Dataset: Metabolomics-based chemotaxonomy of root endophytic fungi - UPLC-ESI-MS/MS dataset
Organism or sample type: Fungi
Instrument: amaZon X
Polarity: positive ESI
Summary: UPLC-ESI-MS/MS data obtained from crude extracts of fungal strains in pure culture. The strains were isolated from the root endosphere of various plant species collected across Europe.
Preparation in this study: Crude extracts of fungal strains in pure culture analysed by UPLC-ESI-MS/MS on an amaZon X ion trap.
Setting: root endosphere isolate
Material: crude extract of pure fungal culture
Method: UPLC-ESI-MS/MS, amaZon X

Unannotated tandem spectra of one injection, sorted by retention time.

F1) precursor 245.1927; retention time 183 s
High (>50%): 120.054	183.078	217.045	225.052	175.090
Mid (10-50%): 121.056	200.118	226.805	199.053	227.120	211.116	197.070	188.053	230.034	215.158	164.804	181.101	185.053	118.021	234.990	243.275	227.991	189.116	187.053	242.991	147.138	107.084	172.960	145.052	213.150
Low (<10%): 231.835	158.949	166.085	194.991	133.020	169.959

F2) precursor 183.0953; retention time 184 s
High (>50%): 165.071	141.897
Mid (10-50%): 162.942	163.872	122.082	137.103	161.866	139.959	123.043	153.965
Low (<10%): 139.084	157.948

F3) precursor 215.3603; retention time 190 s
High (>50%): 197.058	113.928	114.120
Mid (10-50%): 170.985	172.913	194.949	195.121	182.146	195.851	169.052	172.022	156.097	177.173	137.147	154.959	196.095
Low (<10%): 153.105

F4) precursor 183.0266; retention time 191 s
High (>50%): 165.003	153.073
Mid (10-50%): 163.800	163.028	137.898	164.076	141.895	125.146
Low (<10%): 120.990	160.803	163.198	139.959	142.017	159.908

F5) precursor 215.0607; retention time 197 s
High (>50%): 114.036	146.053	181.084	196.042	193.864
Mid (10-50%): 177.053	141.007	174.935	133.022	152.834	158.897	163.053	172.022	169.021	196.994	213.087	212.770	153.070	138.989	185.082

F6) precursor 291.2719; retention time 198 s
High (>50%): 273.054
Mid (10-50%): 123.093	194.980	193.046	166.980	255.019	150.968	274.034
Low (<10%): 231.136	244.015	221.057	216.981	227.062	213.084	271.967	247.046	248.992	204.988	168.994	271.128	228.981	266.966	181.005	188.962	124.041	203.062	263.928	245.028	275.074	250.037	121.991	100.095	230.116	133.052	204.179	288.275

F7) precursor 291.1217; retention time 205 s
High (>50%): 273.046
Mid (10-50%): 193.004	194.978	123.054	213.012	231.040	169.024	226.937
Low (<10%): 166.986	271.047	274.017	203.107	245.086	194.095	255.049	204.987	248.943	180.989	186.996	189.139	150.922	271.196	220.936	200.972	267.033	161.178	151.134	176.930	191.076	124.138	198.084	248.083	188.812	142.058	195.961	258.072

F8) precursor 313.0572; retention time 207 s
High (>50%): 293.042	296.303	251.111	248.928	166.928	293.940	239.030	184.919	295.066	296.128	154.116	232.916	123.134	294.149
Mid (10-50%): 280.952	266.017	266.953	271.122	160.986	277.081	149.101	181.053	299.991	295.239	246.116	258.273	275.147	151.013	254.899	171.928	282.897	168.988	109.105	310.840	138.977	188.022

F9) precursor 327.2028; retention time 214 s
High (>50%): 133.080
Mid (10-50%): 309.046	283.196	177.100	307.045	298.130	308.121	310.120	262.838	302.276	294.959	239.149
Low (<10%): 323.774	291.080	201.147	294.121	252.303	311.239	233.178	134.068	318.115	221.169	210.085	293.895	237.053	267.022	296.935	135.131	280.871	279.916	163.178	286.990	286.014	123.014	263.113	229.897

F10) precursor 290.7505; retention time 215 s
High (>50%): 270.994
Mid (10-50%): 272.021	273.021	164.986
Low (<10%): 123.026	193.006	194.980	245.056	255.061	166.024

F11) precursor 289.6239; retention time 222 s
High (>50%): 270.989
Mid (10-50%): 165.003	272.030
Low (<10%): 244.988

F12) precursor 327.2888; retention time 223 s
High (>50%): 133.029	309.094	310.182
Mid (10-50%): 283.054	280.982	307.972	256.111	127.053	219.160	220.999	269.178	288.147	250.150	177.014	209.914	117.053	291.051	222.913	295.947	311.241	300.178	319.803	101.110	290.084	239.962	312.025	211.178	308.343	223.991	249.864	235.902	286.835	231.971	277.007	239.117	288.963

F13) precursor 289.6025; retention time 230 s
High (>50%): 271.010
Mid (10-50%): 229.091	164.964	272.110
Low (<10%): 256.018	261.087	270.126	274.847	244.996	245.952	226.959	246.912	113.084	231.998	265.881	165.137	258.026	261.897	183.212	253.121	207.118	228.052	230.991	266.772	190.970	214.876	241.991	266.060	275.866	166.928	158.053

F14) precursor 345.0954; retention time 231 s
High (>50%): 313.073
Mid (10-50%): 169.060	314.054	327.095
Low (<10%): 328.078	170.078

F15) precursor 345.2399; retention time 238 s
High (>50%): 313.057
Mid (10-50%): 327.130	314.056
Low (<10%): 169.064	326.073	244.118	328.050	325.232	307.156	329.077	308.120

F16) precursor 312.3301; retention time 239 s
High (>50%): 177.018	145.043	188.029
Low (<10%): 178.062	293.070	294.068	117.047	176.069	175.029	188.989	146.083	250.929	295.149	294.969	133.050	235.069	162.142	137.170	206.016	267.214	283.004

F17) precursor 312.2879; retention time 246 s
High (>50%): 187.986	145.020	293.114	176.968
Mid (10-50%): 295.035	279.141	132.983	266.937	211.899	121.085	189.038	275.257	249.104	163.137	270.856	178.189
Low (<10%): 168.996	297.172	295.236	171.131	206.982	168.045	192.965	215.116	108.979	119.990	197.104	238.966	251.133	172.172	123.142	234.043	200.959	195.029	175.053	262.022

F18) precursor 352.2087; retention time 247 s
High (>50%): 334.146
Mid (10-50%): 332.023	333.033	335.065	307.125	188.973	203.058	281.024	305.142	318.989	240.053	309.031	336.151	199.161	339.084	315.037	290.981	232.026	320.344	334.343	278.100	314.018	318.075
Low (<10%): 315.904	237.115	288.928	125.929	221.241	264.022	213.959	281.836	241.019	196.984	328.779	219.053	248.272

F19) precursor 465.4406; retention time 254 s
High (>50%): 421.172	435.191	379.182
Mid (10-50%): 349.132	447.144	422.164	436.208	380.175	350.170
Low (<10%): 391.257	448.134	446.182	437.175	449.104	428.240	389.191	419.169	428.941	381.072	237.034	405.810	405.088	449.274	317.179	429.182	408.043	417.145	333.085	284.113	361.080	403.956	356.998	433.060	418.143	331.167	343.970

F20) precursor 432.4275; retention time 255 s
High (>50%): 403.099	415.180
Mid (10-50%): 404.065	416.192
Low (<10%): 413.169	414.745	369.203	414.151

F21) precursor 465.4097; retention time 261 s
High (>50%): 448.263	435.221	421.175
Mid (10-50%): 447.096	446.100	422.188	449.120	429.021	379.151	405.159	401.070	404.191	441.369	389.160	428.049	426.985	403.021	310.067	424.733	425.131	403.297
Low (<10%): 394.092	406.073	388.158	437.355	454.273	332.121	430.522	380.019	444.878	436.297	349.139	279.193	432.353	409.805	445.397

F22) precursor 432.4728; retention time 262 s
High (>50%): 415.149	403.137
Mid (10-50%): 413.172	414.169	416.254
Low (<10%): 371.959	395.124	415.295	396.022	397.012	400.091	371.070	407.020	415.728	297.107	397.212	409.729	312.102	385.910	379.153	301.077	399.118	396.399	220.969	337.136	387.028	256.012	358.857	401.306	300.070	400.982	244.885	272.115	383.041	259.022	375.062

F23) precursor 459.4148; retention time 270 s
High (>50%): 440.259	441.152	429.042	399.159	177.068	424.069	396.092	442.047
Mid (10-50%): 360.112	443.133	422.107	269.001	442.966	427.926	415.116	338.150	401.160	414.193	400.079	382.131	433.117	264.838	414.853	427.182	157.030	428.140	432.166	396.946	221.076	166.991	421.035	305.131	418.121	423.082	245.053	415.294

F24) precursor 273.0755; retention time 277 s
High (>50%): 212.008	229.019	253.048
Mid (10-50%): 255.128	243.028	254.039	215.032	240.054	187.080	263.022	149.178	213.010	209.096	189.053
Low (<10%): 237.051	238.993	250.977	177.094	181.130	229.991	217.124	158.897	142.928	194.147	209.975	233.991	215.998	256.215	227.014	170.069	168.959	235.054	241.121	205.084	185.021	173.069

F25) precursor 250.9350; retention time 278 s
High (>50%): 117.050	233.040
Mid (10-50%): 174.992	221.072	232.065	231.072	207.126	193.037	235.996
Low (<10%): 203.137	101.063	189.021	191.021	135.061	222.090	187.014	161.026	115.065	159.078	172.899	175.159	149.928	234.038	184.897	234.909	147.053	176.053	204.833	196.806	208.897	179.081	167.984

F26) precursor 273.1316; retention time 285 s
High (>50%): 252.984
Mid (10-50%): 255.054	243.058	199.101	254.004	210.199	196.938	225.171	238.843	236.973	198.216	212.998	119.047	208.026	271.042	253.190	227.833	153.113	229.982	229.095
Low (<10%): 199.897	215.257	110.078	235.000	226.946	171.016	244.049	207.026	237.741	210.977

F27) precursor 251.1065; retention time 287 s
High (>50%): 233.042
Mid (10-50%): 222.105	221.058	231.029	232.103	186.123	207.002	117.055	174.864	147.990	133.107	175.121	215.115	173.152	230.001	131.041	218.987	149.098	233.947	216.960
Low (<10%): 176.212	235.019	187.201	205.045	194.024	122.998	186.995	120.054	144.990	204.024	235.964	244.263	190.905	223.059	158.951	202.891

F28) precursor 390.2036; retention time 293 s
High (>50%): 371.112	372.135
Mid (10-50%): 370.173	353.140	346.091	373.163	362.131	258.145	329.130	211.006
Low (<10%): 354.119	271.061	283.964	219.006	352.772	228.031	299.070	178.991	345.057	283.054	139.037	192.971	347.083	328.117	336.037	304.169	189.177	357.050	325.092	335.054	358.177	374.026	256.960	318.936	311.222	366.804

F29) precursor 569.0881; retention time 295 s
High (>50%): 328.159	550.108	437.143
Mid (10-50%): 533.970	551.228	552.128	549.258	531.981	549.061	533.097	509.026	438.129	491.022	408.913	525.064	485.099	541.193	353.025	329.188	328.289	490.491	507.713	504.997	502.035	491.888	169.047	531.341	520.548	533.375	197.101	436.801	506.143	487.007	537.286	305.940	433.100

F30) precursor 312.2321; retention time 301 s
High (>50%): 177.025	145.015
Mid (10-50%): 188.033	169.034	279.024	218.092	293.078	292.085	169.975	160.019	117.075	176.035	141.097	146.025	295.076	294.175	282.166	274.053	296.948	123.071	161.951	142.042
Low (<10%): 186.064	237.063	280.024	175.041	123.952	136.093	265.953	207.115	234.962	263.118	218.980	268.112	177.897	281.042

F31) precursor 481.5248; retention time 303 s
High (>50%): 328.043	463.184	323.093
Mid (10-50%): 377.208	465.112	451.153	464.137	449.144	433.264	437.233	364.998	351.147	453.205	421.130	462.160	445.185	349.078	235.080	447.174	435.169	293.084	450.230	263.094	423.178	448.123	268.075	327.003	422.051	393.134	277.118	193.068	465.263	219.051	337.105	221.052	407.248

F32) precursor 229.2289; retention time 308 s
High (>50%): 194.958
Mid (10-50%): 209.112	196.027	181.069	152.201	212.241
Low (<10%): 201.866	186.898	209.934	171.053	227.034	197.053	210.112	214.991	191.054	211.091	194.178	200.957	201.155	181.216

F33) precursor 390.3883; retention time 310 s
High (>50%): 176.056	158.104
Mid (10-50%): 222.096	204.106	148.079	372.192	354.232	186.130	373.163	133.059	146.089	177.066	371.184
Low (<10%): 149.066	223.114	205.121	160.095	151.085	355.266	159.043	329.077	174.037	132.149	373.975	161.054	336.203	203.086	312.223	228.077	202.126	134.032	142.988	147.069	370.241	187.139	318.100

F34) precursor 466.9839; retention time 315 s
High (>50%): 449.198	245.038	419.218	437.223
Mid (10-50%): 423.217	335.139	381.211	261.082	450.218	431.163	420.196	447.160	421.212	435.169	351.168	438.231	401.148	246.011
Low (<10%): 424.251	221.173	371.126	333.235	393.176	432.222	417.204	363.090	379.147	382.146	352.235	427.961	317.186	407.118	433.082	373.209	336.162	399.035

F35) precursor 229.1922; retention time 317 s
High (>50%): 209.110
Mid (10-50%): 183.056	123.138	166.994	153.114	194.843	191.022	209.958	210.965	186.922	181.072	202.116	227.127	150.897	170.985	109.146	199.090	193.053	197.911	195.007	185.114

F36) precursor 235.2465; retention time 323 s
High (>50%): 220.013	191.053	207.023	189.062
Mid (10-50%): 192.973	163.077	217.040	151.033	164.967	131.051	207.169	162.874	160.973	175.909	135.005	192.054	193.225	159.056
Low (<10%): 173.053	176.096	174.976	143.084	158.022	177.084	148.053	137.163	159.990	178.145	203.022

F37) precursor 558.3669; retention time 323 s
High (>50%): 470.051
Mid (10-50%): 471.064	515.031	514.034	540.068	482.044	541.006
Low (<10%): 496.047	471.992	457.089	516.081	497.079	515.211	483.117	514.519	469.102	486.018	539.144	522.984	412.073	452.973

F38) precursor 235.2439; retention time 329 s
High (>50%): 207.062	191.064	189.037
Mid (10-50%): 220.016	217.024	193.027	165.078	159.086	163.025	173.061	176.008	131.067
Low (<10%): 175.097	192.008	203.041	161.060	151.113	205.015	144.867	149.117	143.022	141.051	121.096	170.022	189.931	174.038	133.030	134.941	217.835	167.053	137.026

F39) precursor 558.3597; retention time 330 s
High (>50%): 470.057
Mid (10-50%): 471.075	514.070	540.046	472.082	496.064
Low (<10%): 515.065	482.094	541.157	539.158	522.094	443.128	452.067	457.025	458.079	497.022	483.047	411.128	521.315	516.031	468.971	412.183	478.200	523.026	534.329	486.055	457.240	453.075

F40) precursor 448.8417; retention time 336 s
High (>50%): 419.212	431.176
Mid (10-50%): 420.178	261.110	333.179	401.205	303.006	289.118	432.175
Low (<10%): 285.038	317.111	429.191	334.156	430.137	402.214	413.193	304.049	389.123	405.203	315.201	335.181	262.163	211.069	417.223	331.084	286.094	290.164	318.152	299.057
